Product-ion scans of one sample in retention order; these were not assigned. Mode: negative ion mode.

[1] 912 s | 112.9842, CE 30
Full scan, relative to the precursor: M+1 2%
52.018/31, 68.994/1000, 71.645/72, 112.985/56

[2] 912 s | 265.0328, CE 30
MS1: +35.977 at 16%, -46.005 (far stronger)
103.001/608, 112.985/337, 130.015/247, 131.012/1000,
133.016/698, 175.019/468, 181.062/254, 218.031/394,
219.026/922, 220.033/263, 221.030/330, 244.983/315,
246.027/319, 247.022/434

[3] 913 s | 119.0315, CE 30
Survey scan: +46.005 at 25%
50.617/478, 50.879/372, 71.781/1000, 86.591/439,
90.182/364

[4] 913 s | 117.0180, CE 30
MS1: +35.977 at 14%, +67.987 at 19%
51.772/210, 73.028/1000, 80.495/226, 82.567/232

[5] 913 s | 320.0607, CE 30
130.017/240, 131.012/450, 145.028/198, 174.024/879,
175.019/1000, 188.039/611, 189.036/559, 214.994/241,
278.984/179, 288.034/336, 289.033/162, 301.052/232,
302.050/853, 303.049/243

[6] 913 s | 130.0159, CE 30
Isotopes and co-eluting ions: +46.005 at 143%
59.495/396, 60.818/303, 63.672/328, 70.323/353,
71.331/1000, 80.756/328, 97.948/391, 111.272/402,
122.927/320

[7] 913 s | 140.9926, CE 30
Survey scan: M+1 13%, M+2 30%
54.465/957, 68.455/801, 78.078/901, 81.571/1000,
86.329/841, 102.665/966

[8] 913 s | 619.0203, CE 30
414.983/496, 434.987/701, 450.999/167, 454.990/1000,
475.000/552, 498.976/239, 519.001/154, 538.996/224,
559.002/324, 599.013/225

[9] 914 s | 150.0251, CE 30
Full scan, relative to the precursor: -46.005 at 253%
58.993/106, 68.994/82, 104.020/637, 105.016/1000,
130.016/523, 131.012/891

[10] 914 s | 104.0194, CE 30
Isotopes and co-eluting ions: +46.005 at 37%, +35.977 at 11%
56.309/408, 71.678/1000, 78.045/410, 82.296/428,
95.797/435, 96.031/370

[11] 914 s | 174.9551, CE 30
118.965/101, 130.017/46, 146.959/1000, 154.992/54,
160.976/73, 174.956/148

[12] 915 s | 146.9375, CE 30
66.549/595, 83.295/548, 97.868/581, 102.947/1000,
108.225/575, 108.376/512, 114.577/608

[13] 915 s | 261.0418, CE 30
129.020/240, 130.017/1000, 131.012/610, 216.038/31,
217.036/161, 218.031/252, 219.027/33, 243.031/89,
244.029/90, 261.043/91

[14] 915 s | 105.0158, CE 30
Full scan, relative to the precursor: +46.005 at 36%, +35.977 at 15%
53.004/567, 63.944/582, 70.576/573, 72.135/1000,
97.293/626, 105.017/769

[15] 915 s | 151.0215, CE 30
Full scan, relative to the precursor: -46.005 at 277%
104.020/241, 105.016/1000, 130.017/219, 131.012/635,
151.018/70

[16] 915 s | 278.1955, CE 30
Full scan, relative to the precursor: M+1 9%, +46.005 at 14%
234.188/1000, 235.190/309

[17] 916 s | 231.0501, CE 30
86.008/47, 87.005/51, 99.924/30, 100.025/24,
101.021/33, 102.004/16, 115.919/21, 116.927/13,
182.988/20, 190.992/27, 200.019/12, 210.999/39,
214.035/21, 231.052/1000

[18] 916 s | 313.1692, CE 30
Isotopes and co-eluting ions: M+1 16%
59.012/36, 70.955/78, 91.021/229, 234.184/1000,
235.190/92, 252.990/35, 268.238/46, 272.996/42,
277.194/240, 278.195/33, 292.984/68, 294.215/31,
295.227/36

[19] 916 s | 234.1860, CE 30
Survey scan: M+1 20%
89.003/7, 102.004/13, 103.000/43, 188.039/12,
189.036/12, 217.034/9, 234.188/1000

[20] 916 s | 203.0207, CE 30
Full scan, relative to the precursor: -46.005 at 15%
129.020/85, 130.017/201, 157.015/371, 158.011/1000

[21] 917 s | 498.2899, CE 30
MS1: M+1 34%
50.905/9, 124.120/11, 390.980/12, 418.981/11,
438.990/14, 458.989/16, 478.982/16, 498.290/1000

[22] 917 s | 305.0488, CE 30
130.016/184, 131.012/123, 173.027/384, 174.024/1000,
175.019/447, 243.031/90, 244.028/124, 244.983/84,
261.043/120, 262.038/140, 264.992/69, 286.041/81,
287.039/546, 288.033/391

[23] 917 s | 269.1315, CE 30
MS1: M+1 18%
62.963/1000, 164.996/66, 185.002/46, 209.002/32,
228.991/106, 248.996/93, 269.132/973

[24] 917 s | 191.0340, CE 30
58.993/209, 87.924/61, 102.947/1000, 103.919/54,
105.016/43, 111.007/36, 130.017/112, 146.937/313,
170.986/74

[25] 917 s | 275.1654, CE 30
129.020/134, 130.015/569, 131.012/345, 143.035/63,
144.031/298, 145.028/175, 231.052/112, 231.175/248,
232.047/150, 232.178/22, 254.985/24, 257.046/41,
258.041/41, 275.165/1000

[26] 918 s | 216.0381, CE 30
59.012/17, 85.012/32, 86.008/104, 87.005/64,
113.004/13, 130.017/13, 133.009/17, 143.035/19,
152.996/17, 171.030/122, 197.003/26, 198.027/18,
199.023/60, 216.039/1000

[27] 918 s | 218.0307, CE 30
86.009/31, 87.005/72, 89.004/5, 130.015/6,
131.012/5, 144.031/27, 145.029/25, 171.030/5,
172.027/84, 173.022/74, 200.020/25, 201.016/16,
218.031/1000

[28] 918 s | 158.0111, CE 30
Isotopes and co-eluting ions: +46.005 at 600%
102.987/43, 114.987/82, 129.020/114, 130.017/1000,
131.012/990, 158.011/232

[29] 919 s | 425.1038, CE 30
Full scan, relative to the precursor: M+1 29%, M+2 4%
381.111/1000, 382.115/118, 425.108/361

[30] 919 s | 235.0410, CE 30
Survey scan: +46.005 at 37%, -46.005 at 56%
89.003/154, 102.004/193, 103.000/1000, 104.020/109,
105.016/86, 131.012/105, 159.008/110, 174.024/154,
188.039/239, 189.036/410, 214.995/229, 217.033/423,
218.031/576, 235.043/137

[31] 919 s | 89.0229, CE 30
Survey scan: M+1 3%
78.089/73, 83.692/58, 89.023/1000

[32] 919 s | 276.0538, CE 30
130.017/145, 131.012/228, 144.031/74, 145.028/108,
231.175/82, 232.047/64, 233.043/39, 234.185/1000

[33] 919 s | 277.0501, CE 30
131.012/97, 134.036/31, 145.028/51, 234.188/1000,
235.190/81

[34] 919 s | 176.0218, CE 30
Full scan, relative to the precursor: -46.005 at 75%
63.068/35, 92.995/227, 113.001/215, 118.965/90,
130.017/144, 131.012/204, 144.031/68, 146.959/1000,
154.992/50, 160.976/101, 176.023/149

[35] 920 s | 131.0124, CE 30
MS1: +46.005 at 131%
68.722/211, 70.449/1000, 89.767/241, 90.371/242,
97.723/407

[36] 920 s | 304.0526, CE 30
130.016/241, 131.012/128, 144.031/135, 145.028/151,
172.030/151, 173.027/1000, 174.024/975, 175.019/207,
243.031/142, 258.045/90, 261.044/251, 285.048/88,
286.041/509, 287.039/878

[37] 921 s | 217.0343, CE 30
85.012/8, 86.008/65, 87.005/57, 130.015/8,
143.035/17, 144.032/46, 171.030/40, 172.027/130,
199.022/26, 200.020/40, 217.033/1000

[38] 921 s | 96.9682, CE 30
78.957/1000, 79.956/52

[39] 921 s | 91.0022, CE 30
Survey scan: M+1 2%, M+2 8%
70.436/1000, 70.884/244, 77.320/257

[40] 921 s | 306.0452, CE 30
130.017/150, 131.012/223, 173.027/108, 174.024/852,
175.019/1000, 243.031/58, 244.029/124, 245.023/66,
262.039/186, 263.036/83, 266.988/73, 287.039/216,
288.033/617, 289.033/203

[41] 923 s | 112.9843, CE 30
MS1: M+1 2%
68.994/1000, 71.644/70, 75.226/31, 101.729/30,
112.984/38

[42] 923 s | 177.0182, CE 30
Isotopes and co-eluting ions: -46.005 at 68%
68.946/104, 92.995/919, 113.001/948, 130.017/202,
131.013/706, 132.012/1000, 145.028/200, 147.008/188,
156.991/113, 177.017/777

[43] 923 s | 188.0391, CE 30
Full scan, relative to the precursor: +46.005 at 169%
57.997/777, 58.993/427, 99.924/310, 100.952/1000,
116.926/261, 125.096/550, 131.012/233, 144.942/444,
166.992/370, 169.007/333

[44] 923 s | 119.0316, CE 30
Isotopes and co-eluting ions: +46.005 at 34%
51.122/925, 63.152/879, 68.383/1000, 72.943/944

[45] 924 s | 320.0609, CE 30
130.015/200, 131.012/328, 174.022/926, 175.019/1000,
188.040/449, 189.036/559, 214.994/198, 258.042/195,
276.055/232, 287.035/179, 288.034/311, 301.052/277,
302.050/856, 303.049/302

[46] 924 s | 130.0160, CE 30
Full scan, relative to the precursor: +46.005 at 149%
67.915/932, 78.989/1000, 105.923/841

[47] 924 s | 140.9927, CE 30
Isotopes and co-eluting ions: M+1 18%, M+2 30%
56.064/646, 71.782/1000, 76.216/635, 123.578/779

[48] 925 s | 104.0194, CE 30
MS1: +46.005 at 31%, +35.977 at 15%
51.853/636, 67.156/585, 70.959/603, 72.157/1000,
75.621/675, 77.296/699

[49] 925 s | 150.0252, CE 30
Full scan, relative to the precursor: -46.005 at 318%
89.003/60, 103.000/119, 104.020/490, 105.016/1000,
130.015/400, 131.012/870

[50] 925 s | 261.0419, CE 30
129.020/258, 130.017/1000, 131.012/589, 217.036/160,
218.031/252, 243.031/97, 244.029/83, 261.043/94

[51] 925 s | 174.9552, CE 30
118.965/86, 146.961/1000, 154.992/47, 160.976/106,
174.956/126

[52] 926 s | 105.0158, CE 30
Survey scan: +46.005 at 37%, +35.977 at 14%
56.360/841, 60.931/841, 72.133/1000, 72.877/789,
82.134/823

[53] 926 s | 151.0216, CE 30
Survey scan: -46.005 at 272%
72.952/63, 83.903/47, 104.020/157, 105.016/1000,
130.015/222, 131.012/735, 148.836/56

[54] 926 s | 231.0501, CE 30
86.009/58, 87.005/64, 99.924/32, 100.025/31,
101.021/28, 102.004/17, 115.919/15, 187.041/12,
187.871/13, 190.992/24, 200.019/17, 210.999/30,
214.035/19, 231.052/1000

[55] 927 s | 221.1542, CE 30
58.993/7, 89.003/50, 92.994/5, 131.012/48,
145.028/14, 154.992/15, 174.024/5, 175.019/142,
176.017/20, 185.874/8, 191.014/20, 203.015/6,
221.154/1000

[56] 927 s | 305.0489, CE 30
130.015/160, 131.012/162, 173.027/363, 174.022/1000,
175.019/462, 243.031/73, 244.027/79, 244.983/66,
261.043/124, 262.038/137, 264.985/78, 286.041/123,
287.039/470, 288.034/451

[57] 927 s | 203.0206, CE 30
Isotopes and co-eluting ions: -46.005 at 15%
129.020/77, 130.017/212, 157.015/360, 158.011/1000

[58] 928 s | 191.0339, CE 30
58.993/215, 87.924/68, 102.947/1000, 103.919/49,
105.016/35, 130.017/92, 146.937/276, 170.986/54

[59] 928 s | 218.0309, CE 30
86.008/34, 87.005/69, 144.032/30, 145.029/22,
171.030/8, 172.027/89, 173.023/78, 198.998/5,
200.019/26, 201.016/19, 218.031/1000

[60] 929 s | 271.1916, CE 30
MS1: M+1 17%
209.191/398, 210.193/25, 210.999/24, 253.181/738,
254.185/61, 271.191/1000

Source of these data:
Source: Homo sapiens
Acquired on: Agilent 6545 QTOF
Preparation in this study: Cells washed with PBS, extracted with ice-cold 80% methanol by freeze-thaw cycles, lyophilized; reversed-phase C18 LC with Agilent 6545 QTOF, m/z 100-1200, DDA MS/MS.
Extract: 80% methanol
Genotype: control (empty vector)
Material: breast cancer cells
Strain: MDA-MB-231
Sample: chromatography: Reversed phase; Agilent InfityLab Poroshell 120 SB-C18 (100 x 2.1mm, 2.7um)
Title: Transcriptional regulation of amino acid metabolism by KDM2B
